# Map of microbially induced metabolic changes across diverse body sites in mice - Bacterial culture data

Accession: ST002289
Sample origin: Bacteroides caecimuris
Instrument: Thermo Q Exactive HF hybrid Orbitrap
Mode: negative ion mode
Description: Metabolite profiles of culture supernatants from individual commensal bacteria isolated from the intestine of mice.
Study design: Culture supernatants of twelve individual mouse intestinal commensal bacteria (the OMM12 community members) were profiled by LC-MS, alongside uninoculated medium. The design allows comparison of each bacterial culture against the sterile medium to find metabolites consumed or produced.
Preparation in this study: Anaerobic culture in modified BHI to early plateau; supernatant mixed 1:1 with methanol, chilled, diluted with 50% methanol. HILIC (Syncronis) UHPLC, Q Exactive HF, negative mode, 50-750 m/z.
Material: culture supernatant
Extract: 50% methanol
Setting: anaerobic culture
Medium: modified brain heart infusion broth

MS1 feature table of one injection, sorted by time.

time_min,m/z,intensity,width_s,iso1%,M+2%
3.66,166.050,1.2e4,19,-,-
3.67,94.004,8.2e4,15,-,-
3.67,379.134,4.8e4,9,16,-
3.67,245.982,3.8e4,32,-,-
3.67,151.060,2.3e4,7,-,-
3.67,318.108,1.9e4,10,-,-
3.67,258.023,1.9e4,5,-,-
3.67,182.045,1.6e4,6,-,-
3.67,89.028,1.5e4,5,-,-
3.67,257.030,1.2e4,7,-,-
3.68,89.008,1.0e5,9,-,-
3.68,311.085,4.8e4,9,-,-
3.68,100.914,3.0e4,10,-,-
3.68,258.108,2.7e4,7,-,-
3.68,395.999,2.3e4,10,-,-
3.68,399.150,2.1e4,7,25,-
3.68,221.053,1.9e4,7,-,-
3.68,298.996,1.6e4,5,-,-
3.68,289.103,1.5e4,7,-,-
3.68,339.039,1.3e4,3,-,-
3.68,362.134,1.3e4,12,-,-
3.69,241.972,5.9e4,42,-,-
3.69,267.058,3.8e4,9,-,-
3.69,206.048,3.6e4,38,-,-
3.69,241.057,3.5e4,11,-,-
3.69,272.103,2.6e4,11,-,-
3.69,306.069,2.3e4,7,-,-
3.69,303.058,2.3e4,8,-,-
3.69,337.958,2.2e4,12,-,-
3.69,373.086,2.1e4,6,-,-
3.69,155.082,2.1e4,7,-,-
3.69,351.104,2.1e4,7,-,-
3.69,340.981,1.8e4,11,-,-
3.69,199.977,1.7e4,40,-,-
3.69,251.950,1.7e4,11,-,-
3.69,200.068,1.5e4,8,-,-
3.69,318.937,1.2e4,8,-,-
3.70,236.041,1.1e5,11,13,-
3.70,89.040,9.2e4,4,-,-
3.70,245.092,7.3e4,7,16,-
3.70,236.092,6.5e4,5,13,-
3.70,296.955,4.0e4,11,-,-
3.70,325.040,2.1e4,9,-,-
3.70,284.087,1.8e4,8,-,-
3.70,138.055,1.5e4,7,-,-
3.71,173.007,4.5e4,10,-,-
3.71,89.007,4.0e4,5,-,-
3.71,222.810,2.1e4,11,-,-
3.73,152.022,1.2e5,10,4,-
3.73,155.034,5.3e4,7,-,-
3.73,258.023,2.4e4,7,-,-
3.73,89.006,1.6e4,11,-,-
3.73,398.101,1.3e4,6,-,-
3.74,263.038,7.9e4,12,-,-
3.74,219.012,4.3e4,11,-,-
3.74,306.093,3.8e4,28,18,-
3.74,108.020,3.7e4,11,-,-
3.74,89.018,1.9e4,11,-,-
3.74,208.984,1.7e4,11,-,-
3.74,231.043,1.6e4,9,-,-
3.75,162.022,1.1e5,6,6,-
3.75,116.035,6.9e4,11,-,-
3.75,119.036,1.9e4,16,-,-
3.75,59.013,1.6e4,18,-,-
3.76,89.019,1.8e4,9,-,-
3.76,89.030,1.7e4,11,-,-
3.76,367.149,1.3e4,8,-,-
3.77,174.022,1.9e4,32,-,-
3.78,89.040,5.7e4,4,-,-
3.78,222.810,4.6e4,4,-,-
3.79,231.076,2.3e4,9,-,-
3.80,143.034,7.6e4,13,-,-
3.80,215.103,4.5e4,8,11,-
3.80,89.031,1.5e4,10,-,-
3.80,285.054,1.4e4,6,-,-
3.83,158.900,1.0e5,10,-,-
3.83,89.009,8.4e4,10,-,-
3.83,270.941,2.9e4,39,-,-
3.84,93.009,7.9e4,10,-,-
3.84,269.853,1.9e4,12,-,-
3.84,151.947,1.5e4,17,-,-
3.85,93.045,9.8e4,10,-,-
3.85,249.807,3.4e4,5,-,-
3.85,230.066,2.9e4,6,-,-
3.85,267.855,2.7e4,11,-,-
3.85,89.030,1.9e4,8,-,-
3.85,89.018,1.7e4,4,-,-
3.85,309.173,1.5e4,5,-,-
3.85,216.821,1.3e4,18,-,-
3.85,100.952,1.3e4,7,-,-
3.86,89.040,8.1e4,14,-,-
3.86,222.810,5.8e4,5,-,-
3.86,131.034,2.4e4,52,-,-
3.86,70.029,1.5e4,5,-,-
3.86,89.042,1.5e4,13,-,-
3.87,159.077,7.4e4,5,-,-
3.87,272.871,1.5e4,5,-,-
3.88,116.920,1.2e5,7,-,-
3.89,283.102,4.1e4,9,10,-
3.89,290.862,2.8e4,12,-,-
3.89,185.949,2.4e4,15,-,-
3.89,176.874,2.2e4,14,-,-
3.89,229.047,2.0e4,10,-,-
3.89,227.959,1.5e4,13,-,-
3.91,249.807,4.1e4,3,-,-
3.91,325.118,2.5e4,7,-,-
3.91,299.033,2.1e4,2,-,-
3.91,347.090,1.9e4,7,-,-
3.92,256.093,3.9e4,8,14,-
3.92,293.178,3.6e4,4,-,-
3.92,245.816,2.4e4,9,-,-
3.92,156.066,2.3e4,8,-,-
3.92,239.827,1.9e4,8,-,-
3.92,181.881,1.4e4,5,-,-
3.92,193.071,1.3e4,9,-,-
3.93,199.880,1.1e5,5,-,-
3.93,289.830,5.6e4,3,-,-
3.93,155.906,5.0e4,16,-,-
3.93,206.854,4.8e4,4,-,-
3.93,183.847,3.2e4,9,-,-
3.93,229.860,3.1e4,3,-,-
3.93,201.926,1.8e4,5,-,-
3.93,185.844,1.8e4,10,-,-
3.93,274.857,1.8e4,4,-,-
3.93,285.839,1.7e4,3,-,-
3.93,313.868,1.5e4,6,-,-
3.93,268.821,1.5e4,3,-,-
3.93,97.968,1.4e4,8,-,-
3.93,208.851,1.3e4,3,-,-
3.94,262.833,2.9e4,4,-,-
3.94,272.997,2.4e4,4,-,-
3.94,300.119,2.4e4,9,-,-
3.94,179.879,2.3e4,8,-,-
3.94,169.988,2.3e4,10,-,-
3.94,203.905,2.1e4,5,-,-
3.94,57.967,2.0e4,8,-,-
3.94,259.900,1.9e4,5,-,-
3.94,343.081,1.6e4,5,-,-
3.94,58.979,1.6e4,3,-,-
3.94,214.934,1.4e4,5,-,-
3.94,121.913,1.4e4,12,-,-
3.94,89.019,1.3e4,6,-,-
3.95,182.873,6.8e4,9,-,-
3.95,89.008,2.8e4,10,-,-
3.95,236.894,2.1e4,17,-,-
3.95,277.048,1.9e4,8,-,-
3.95,344.065,1.7e4,7,-,-
3.95,339.903,1.3e4,5,-,-
3.96,171.946,1.1e5,45,-,-
3.96,291.957,8.2e4,6,10,-
3.96,260.020,6.5e4,7,-,-
3.96,158.045,5.8e4,6,-,-
3.96,187.071,5.3e4,10,10,-
3.96,385.073,5.2e4,4,-,-
3.96,372.095,3.6e4,7,17,-
3.96,216.087,3.6e4,6,-,-
3.96,276.053,3.1e4,5,-,-
3.96,157.871,3.0e4,2,-,-
3.96,299.030,2.6e4,8,-,-
3.96,249.991,2.3e4,8,-,-
3.96,143.045,2.2e4,10,-,-
3.96,278.979,1.8e4,34,-,-
3.96,193.032,1.7e4,6,-,-
3.96,375.880,1.7e4,4,-,-
3.96,196.097,1.7e4,8,-,-
3.96,407.054,1.6e4,4,-,-
3.96,286.955,1.6e4,6,-,-
3.96,89.030,1.6e4,11,-,-
3.96,359.945,1.4e4,5,-,-
3.96,214.015,1.4e4,8,-,-
3.96,356.868,1.4e4,6,-,-
3.97,265.147,9.1e4,3,14,-
3.97,316.897,6.2e4,8,-,-
3.97,304.046,5.9e4,6,8,-
3.97,113.035,4.4e4,9,-,-
3.97,352.873,4.3e4,8,-,-
3.97,354.870,4.1e4,8,-,-
3.97,184.072,3.6e4,8,-,-
3.97,318.894,3.6e4,8,-,-
3.97,264.086,1.9e4,6,-,-
3.97,346.976,1.7e4,6,-,-
3.98,238.032,1.5e4,8,-,-
4.01,116.920,1.2e5,34,-,-
4.01,157.871,5.2e4,6,-,-
4.01,146.045,4.2e4,8,-,-
4.01,157.870,3.7e4,3,-,-
4.01,292.081,3.0e4,6,-,-
4.01,184.061,2.4e4,7,-,-
4.01,148.979,1.4e4,16,-,-
4.01,100.952,1.3e4,23,-,-
4.01,477.102,1.3e4,8,-,-
4.02,249.807,6.6e4,12,-,-
4.02,146.982,4.2e4,23,-,-
4.02,108.935,1.8e4,21,-,-
4.02,247.107,1.7e4,8,-,-
4.02,227.959,1.3e4,5,-,-
4.02,285.063,1.3e4,8,-,-
4.02,145.061,1.3e4,6,-,-
4.03,232.974,3.7e4,44,-,-
4.03,339.118,3.3e4,6,13,-
4.03,248.059,2.3e4,5,-,-
4.03,244.849,2.2e4,5,-,-
4.03,246.846,1.8e4,5,-,-
4.04,274.118,1.1e5,6,14,-
4.04,249.087,1.0e5,6,12,-
4.04,295.092,9.3e4,6,26,-
4.04,387.164,5.6e4,7,17,-
4.04,312.191,4.8e4,6,16,-
4.04,257.113,3.1e4,6,-,-
4.04,213.888,2.3e4,9,-,-
4.04,178.919,2.0e4,21,-,-
4.04,364.150,1.7e4,6,-,-
4.04,310.095,1.7e4,5,-,-
4.04,352.150,1.4e4,11,-,-
4.04,320.124,1.4e4,7,-,-
4.05,144.959,3.1e4,17,-,-
4.05,183.040,2.8e4,6,-,-
4.05,219.076,2.0e4,7,-,-
4.05,292.092,1.5e4,4,-,-
4.05,227.959,1.4e4,3,-,-
4.05,139.051,1.2e4,6,-,-
4.07,241.822,3.3e4,3,-,-
4.08,227.103,1.1e5,5,8,-
4.08,244.081,3.3e4,6,-,-
4.08,114.980,2.6e4,2,-,-
4.08,201.087,2.6e4,14,-,-
4.08,323.087,1.7e4,3,-,-
4.09,107.025,4.5e4,8,-,-
4.09,121.051,1.4e4,5,-,-
4.09,343.113,1.3e4,3,-,-
4.10,132.900,1.9e4,6,-,-
4.10,121.971,1.5e4,3,-,-
4.10,172.946,1.4e4,62,-,-
4.11,132.867,8.2e4,12,-,-
4.11,134.864,4.7e4,10,-,-
4.11,161.008,3.4e4,7,-,-
4.11,153.868,3.1e4,7,-,-
4.11,226.799,2.9e4,11,-,-
4.11,242.990,2.2e4,9,-,-
4.11,199.977,2.2e4,12,-,-
4.11,304.959,2.2e4,7,-,-
4.11,215.928,2.2e4,5,-,-
4.11,245.982,2.1e4,14,-,-
4.11,152.959,2.0e4,9,-,-
4.11,198.964,1.9e4,9,-,-
4.11,137.891,1.5e4,6,-,-
4.11,212.055,1.4e4,9,-,-
4.12,200.019,1.2e5,7,6,-
4.12,277.841,1.1e5,5,-,-
4.12,260.933,7.3e4,8,-,-
4.12,226.801,5.6e4,6,-,-
4.12,330.938,3.5e4,5,-,-
4.12,268.969,3.2e4,5,-,-
4.12,134.865,3.1e4,7,-,-
4.12,145.931,2.3e4,14,-,-
4.12,174.958,2.2e4,7,-,-
4.12,228.797,2.0e4,12,-,-
4.12,188.056,1.8e4,8,-,-
4.12,155.865,1.7e4,7,-,-
4.12,259.815,1.4e4,10,-,-
4.12,176.925,1.3e4,7,-,-
4.12,243.930,1.3e4,7,-,-
4.13,275.844,1.2e5,6,-,-
4.13,318.736,1.1e5,14,-,-
4.13,172.961,7.2e4,8,-,-
4.13,212.038,6.2e4,5,-,-
4.13,226.829,5.9e4,7,-,-
4.13,301.936,4.7e4,8,-,-
4.13,198.022,4.1e4,5,-,-
4.13,258.953,3.5e4,9,-,-
4.13,279.838,2.8e4,6,-,-
4.13,470.212,2.5e4,5,-,-
4.13,168.066,2.3e4,7,-,-
4.13,333.998,2.2e4,18,-,-
4.13,289.742,2.1e4,14,-,-
4.13,282.915,1.8e4,7,-,-
4.13,309.173,1.8e4,6,-,-
4.13,303.919,1.7e4,14,-,-
4.13,351.706,1.6e4,5,-,-
4.13,380.712,1.5e4,7,-,-
4.13,357.092,1.4e4,5,-,-
4.13,320.982,1.3e4,5,-,-
4.13,439.218,1.3e4,12,-,-
4.14,222.076,7.7e4,5,11,-
4.14,400.108,4.9e4,7,13,-
4.14,255.821,4.1e4,9,-,-
4.14,193.815,4.0e4,17,-,-
4.14,195.968,2.9e4,9,-,-
4.14,222.001,2.6e4,9,-,-
4.14,287.745,2.4e4,13,-,-
4.14,242.854,2.2e4,12,-,-
4.14,390.178,1.8e4,9,-,-
4.14,159.898,1.7e4,11,-,-
4.14,328.929,1.6e4,7,-,-
4.14,150.980,1.6e4,7,-,-
4.14,293.047,1.6e4,3,-,-
4.14,443.641,1.4e4,5,-,-
4.14,273.910,1.3e4,9,-,-
4.14,256.908,1.2e4,7,-,-
4.16,201.801,6.5e4,19,-,-
4.16,257.818,3.3e4,12,-,-
4.16,293.178,2.9e4,7,-,-
4.16,197.092,2.3e4,5,-,-
4.16,300.847,1.6e4,9,-,-
4.17,61.988,1.0e5,36,-,-
4.17,82.954,9.6e4,8,-,-
4.17,195.811,3.9e4,18,-,-
4.17,298.850,2.6e4,9,-,-
4.17,84.951,2.2e4,8,-,-
4.17,299.113,2.2e4,7,-,-
4.18,114.980,3.0e4,3,-,-
4.19,265.147,4.8e4,9,-,-
4.19,89.040,4.5e4,3,-,-
4.19,89.009,4.2e4,7,-,-
4.19,328.186,3.3e4,6,-,-
4.19,213.087,3.2e4,7,-,-
4.19,327.082,1.9e4,7,-,-
4.19,57.967,1.5e4,10,-,-
4.19,321.856,1.4e4,10,-,-
4.19,196.810,1.2e4,18,-,-
4.20,191.049,7.9e4,5,-,-
4.20,314.113,4.1e4,5,-,-
4.20,301.066,3.6e4,6,-,-
4.20,155.906,3.6e4,11,-,-
4.20,412.171,3.4e4,8,19,-
4.20,159.896,3.2e4,12,-,-
4.20,323.048,1.8e4,7,-,-
4.21,148.043,6.3e4,5,-,-
4.21,141.066,3.4e4,7,-,-
4.21,253.043,3.1e4,8,-,-
4.21,206.048,2.6e4,7,-,-
4.21,343.081,2.2e4,10,-,-
4.21,258.923,1.6e4,12,-,-
4.22,158.900,8.0e4,11,-,-
4.22,222.810,6.3e4,5,-,-
4.22,151.060,4.5e4,10,-,-
4.22,197.066,3.1e4,10,-,-
4.22,176.874,2.6e4,15,-,-
4.22,365.118,2.6e4,6,-,-
4.22,121.913,1.6e4,12,-,-
4.22,169.988,1.4e4,8,-,-
4.24,182.873,3.8e4,10,-,-
4.24,229.860,3.0e4,5,-,-
4.24,214.934,2.9e4,13,-,-
4.24,203.905,2.9e4,8,-,-
4.24,285.839,2.4e4,4,-,-
4.24,262.833,2.4e4,6,-,-
4.24,291.097,1.8e4,6,-,-
4.24,268.821,1.7e4,6,-,-
4.24,201.926,1.7e4,9,-,-
4.24,274.857,1.6e4,7,-,-
4.24,183.885,1.5e4,6,-,-
4.24,200.880,1.5e4,7,-,-
4.24,179.879,1.4e4,8,-,-
4.24,411.223,1.3e4,6,-,-
4.24,259.900,1.2e4,6,-,-
4.24,208.851,1.2e4,6,-,-
4.25,206.854,4.7e4,6,-,-
4.25,388.186,4.6e4,7,20,-
4.25,287.087,4.2e4,6,12,-
4.25,208.060,3.8e4,8,-,-
4.25,183.847,3.6e4,7,-,-
4.25,245.816,2.7e4,4,-,-
4.25,213.123,2.5e4,9,-,-
4.25,301.103,2.4e4,6,-,-
4.25,425.202,1.9e4,10,-,-
4.25,351.092,1.9e4,8,-,-
4.25,185.844,1.9e4,8,-,-
4.25,399.169,1.7e4,5,-,-
4.25,239.827,1.6e4,6,-,-
4.25,201.051,1.6e4,8,-,-
4.25,313.868,1.5e4,8,-,-
4.25,216.821,1.3e4,10,-,-
4.25,97.968,1.2e4,9,-,-
4.26,290.862,2.8e4,8,-,-
4.26,376.163,2.3e4,10,22,34
4.26,251.851,1.5e4,8,-,-
4.27,148.062,6.7e4,6,-,-
4.27,88.040,6.4e4,6,-,-
4.28,131.046,3.2e4,6,-,-
4.28,139.039,1.6e4,5,-,-
4.28,236.894,1.6e4,13,-,-
4.29,168.989,3.4e4,4,-,-
4.29,310.139,1.7e4,9,-,-
4.31,117.928,8.1e4,93,8,-
4.31,267.856,3.1e4,8,-,-
4.31,212.978,3.0e4,4,-,-
4.31,461.107,2.7e4,6,32,-
4.31,118.926,2.0e4,68,-,-
4.31,269.853,1.7e4,8,-,-
4.32,382.099,5.1e4,6,14,-
4.32,202.071,2.5e4,6,-,-
4.32,283.128,1.8e4,5,-,-
4.33,198.087,4.5e4,6,-,-
4.33,214.071,3.0e4,6,-,-
4.33,366.013,1.4e4,8,-,-
4.33,245.077,1.3e4,7,-,-
4.34,173.962,3.3e4,11,-,-
4.34,374.129,2.7e4,32,-,-
4.34,421.031,1.6e4,5,-,-
